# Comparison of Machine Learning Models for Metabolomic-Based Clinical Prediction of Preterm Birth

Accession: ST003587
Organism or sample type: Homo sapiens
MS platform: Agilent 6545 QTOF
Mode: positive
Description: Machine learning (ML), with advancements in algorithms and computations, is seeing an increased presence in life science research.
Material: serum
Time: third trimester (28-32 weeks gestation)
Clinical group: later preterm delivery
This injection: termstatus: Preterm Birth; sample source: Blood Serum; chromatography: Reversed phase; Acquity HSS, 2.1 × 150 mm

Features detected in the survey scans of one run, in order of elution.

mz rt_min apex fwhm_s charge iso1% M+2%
254.124 1.26 2.1e3 2 - - -
128.070 1.26 1.7e3 4 - - -
266.158 1.26 1.7e3 2 - - -
348.163 1.26 1.5e3 2 1 23 -
204.159 1.26 1.3e3 5 - - -
216.122 1.26 1.3e3 3 - - -
146.117 1.26 1.2e3 4 - - -
260.112 1.26 1.1e3 4 - - -
205.067 1.26 1.1e3 6 - - -
244.126 1.26 1.0e3 3 - - -
232.117 1.26 1.0e3 6 - - -
303.226 1.26 1.0e3 3 - - -
357.164 1.26 9.8e2 2 - - -
227.175 1.26 9.7e2 3 - - -
286.095 1.26 9.5e2 2 - - -
191.018 1.26 9.4e2 3 - - -
84.044 1.26 9.3e2 4 - - -
201.123 1.26 8.2e2 3 - - -
234.169 1.26 8.0e2 4 - - -
56.049 1.26 8.0e2 4 - - -
172.096 1.26 7.6e2 6 - - -
170.081 1.26 7.6e2 5 - - -
126.066 1.26 7.0e2 4 - - -
326.121 1.26 6.5e2 3 - - -
315.190 1.26 6.3e2 3 - - -
439.327 1.26 6.1e2 3 - - -
234.132 1.26 5.9e2 4 - - -
200.126 1.26 5.7e2 4 - - -
190.052 1.26 5.4e2 4 - - -
310.219 1.26 5.4e2 3 - - -
322.186 1.26 5.4e2 3 - - -
142.086 1.26 5.3e2 4 - - -
337.062 1.26 5.3e2 2 - - -
247.129 1.26 5.3e2 3 - - -
215.175 1.27 3.9e3 4 - - -
190.107 1.27 3.5e3 4 1 9 -
186.149 1.27 3.4e3 5 1 14 -
102.091 1.27 3.2e3 4 - - -
198.112 1.27 2.8e3 6 - - -
153.040 1.27 2.7e3 4 - - -
148.097 1.27 2.1e3 4 - - -
96.044 1.27 1.7e3 5 - - -
160.106 1.27 1.6e3 5 - - -
395.302 1.27 1.6e3 3 1 23 29
172.132 1.27 1.6e3 5 - - -
187.108 1.27 1.4e3 4 - - -
138.091 1.27 1.4e3 4 - - -
156.101 1.27 1.3e3 4 - - -
318.078 1.27 1.2e3 3 - - -
247.078 1.27 1.1e3 8 - - -
227.138 1.27 1.0e3 4 - - -
110.059 1.27 9.5e2 6 - - -
116.106 1.27 9.4e2 5 - - -
149.080 1.27 8.1e2 5 - - -
156.076 1.27 7.9e2 4 - - -
172.169 1.27 7.0e2 4 - - -
142.122 1.27 7.0e2 6 - - -
260.159 1.27 6.9e2 3 - - -
77.038 1.27 5.5e2 2 - - -
190.143 1.27 5.5e2 5 - - -
217.068 1.28 1.5e3 11 - - -
200.164 1.28 1.3e3 5 - - -
328.222 1.28 1.1e3 4 - - -
198.148 1.28 1.1e3 6 - - -
214.107 1.28 9.1e2 4 - - -
185.165 1.28 8.6e2 5 - - -
226.107 1.28 8.4e2 5 - - -
184.057 1.28 8.3e2 7 - - -
170.117 1.28 8.1e2 5 - - -
224.089 1.28 6.9e2 8 - - -
103.054 1.28 6.8e2 3 - - -
200.099 1.28 6.3e2 2 - - -
234.097 1.28 6.3e2 4 - - -
162.076 1.28 5.7e2 3 - - -
180.101 1.28 2.7e3 5 - - -
168.063 1.28 1.9e3 7 - - -
125.071 1.28 1.5e3 6 - - -
299.028 1.28 1.4e3 6 - - -
124.086 1.28 1.1e3 4 - - -
174.992 1.28 1.0e3 6 - - -
210.111 1.28 9.4e2 6 - - -
226.045 1.28 9.1e2 5 - - -
196.096 1.28 7.3e2 6 - - -
204.086 1.28 5.8e2 3 - - -
100.076 1.29 1.6e3 6 - - -
241.154 1.29 1.4e3 7 - - -
295.065 1.29 1.2e3 6 - - -
337.145 1.29 1.1e3 7 - - -
305.119 1.29 6.5e2 7 - - -
260.043 1.29 6.4e2 7 - - -
139.075 1.29 5.9e2 7 - - -
315.001 1.29 5.7e2 6 - - -
267.168 1.29 5.4e2 4 - - -
221.033 1.29 2.8e3 8 - - -
214.068 1.29 1.0e3 9 - - -
316.136 1.29 9.4e2 7 - - -
174.078 1.29 6.3e2 6 - - -
130.526 1.29 5.8e2 6 - - -
276.143 1.30 2.4e3 5 1 14 -
176.549 1.30 1.0e3 6 - - -
89.070 1.30 9.0e2 5 - - -
337.041 1.30 1.6e3 11 - - -
233.099 1.30 1.1e3 8 - - -
162.017 1.30 7.4e2 8 - - -
219.084 1.30 6.8e2 7 - - -
226.068 1.30 6.2e2 19 - - -
170.091 1.30 5.3e2 6 - - -
150.018 1.31 1.9e3 7 - - -
143.032 1.31 1.1e3 9 - - -
244.994 1.32 2.0e3 6 - - -
209.089 1.32 8.1e2 8 - - -
159.063 1.33 1.7e3 7 - - -
186.074 1.33 8.4e2 4 - - -
104.040 1.33 6.9e2 13 - - -
129.102 1.33 6.3e2 9 - - -
111.020 1.33 5.9e2 9 - - -
269.185 1.35 1.2e3 12 - - -
261.094 1.35 1.2e3 9 - - -
200.090 1.37 7.3e2 11 - - -
197.089 1.38 8.1e2 8 - - -
262.096 1.38 7.7e2 6 - - -
90.091 1.38 5.4e2 15 - - -
115.075 1.38 7.2e2 7 - - -
216.052 1.39 6.3e2 7 - - -
154.084 1.39 1.8e3 6 - - -
118.123 1.39 7.3e2 11 - - -
157.142 1.40 3.2e3 9 - - -
176.065 1.40 1.6e3 6 - - -
216.030 1.40 8.4e2 4 - - -
233.033 1.40 5.3e2 8 - - -
69.070 1.40 6.0e2 8 - - -
172.066 1.41 4.2e3 14 - - -
174.019 1.41 1.1e3 6 - - -
259.025 1.41 9.2e2 14 - - -
291.167 1.41 5.8e2 7 - - -
269.054 1.43 2.8e3 13 - - -
140.041 1.43 1.5e3 7 - - -
136.048 1.43 5.3e2 13 - - -
217.104 1.43 2.5e3 7 - - -
276.216 1.46 3.4e3 15 1 16 -
191.972 1.46 5.2e2 14 - - -
158.964 1.47 3.2e3 13 - - -
146.118 1.47 7.1e2 4 - - -
94.504 1.47 1.1e3 15 - - -
219.017 1.47 8.3e2 5 - - -
85.498 1.47 6.6e2 14 - - -
311.064 1.47 6.6e2 5 - - -
133.535 1.47 6.1e2 4 - - -
240.084 1.48 3.3e3 5 1 10 -
86.518 1.48 2.4e3 11 - - -
199.058 1.48 2.0e3 14 - - -
117.055 1.48 1.4e3 5 - - -
201.073 1.49 8.2e2 17 - - -
211.069 1.50 1.6e3 4 - - -
154.123 1.50 9.5e2 5 - - -
218.105 1.50 5.4e2 11 - - -
224.128 1.50 1.3e3 6 - - -
188.000 1.50 1.1e3 15 - - -
228.084 1.50 1.1e3 7 - - -
162.998 1.50 5.9e2 5 - - -
215.089 1.51 1.4e3 5 - - -
249.027 1.51 1.0e3 5 - - -
312.111 1.51 6.1e2 2 - - -
112.112 1.51 5.9e2 6 - - -
213.123 1.52 2.3e3 6 - - -
186.149 1.52 1.2e3 6 - - -
240.122 1.52 6.5e2 7 - - -
327.190 1.52 1.5e3 10 - - -
196.096 1.52 7.9e2 6 - - -
176.029 1.52 6.7e2 6 - - -
280.091 1.54 1.5e3 7 - - -
229.067 1.54 2.0e3 12 - - -
295.158 1.54 1.2e3 12 - - -
250.105 1.54 1.1e3 5 - - -
269.087 1.54 9.7e2 7 - - -
232.026 1.55 7.1e2 8 - - -
142.939 1.55 5.3e2 21 - - -
325.091 1.55 5.2e2 7 - - -
316.136 1.56 2.8e3 6 1 14 -
285.178 1.56 1.7e3 4 - - -
154.084 1.56 3.7e3 5 - - -
312.119 1.56 1.4e3 6 - - -
393.189 1.56 1.2e3 5 - - -
308.101 1.56 5.5e2 6 - - -
360.062 1.56 5.4e2 7 - - -
216.055 1.57 1.4e3 6 - - -
217.154 1.57 1.0e3 4 - - -
354.143 1.57 7.8e2 7 - - -
432.237 1.57 6.4e2 3 - - -
109.076 1.57 8.7e2 6 - - -
262.096 1.58 2.4e3 7 - - -
163.048 1.58 7.9e2 9 - - -
155.082 1.59 3.8e3 6 1 8 -
365.140 1.59 7.6e2 8 - - -
128.071 1.60 1.9e3 7 - - -
254.110 1.60 1.0e3 6 - - -
98.060 1.61 2.4e3 6 - - -
311.132 1.61 9.4e2 7 - - -
243.083 1.61 8.4e2 13 - - -
242.100 1.61 6.0e2 12 - - -
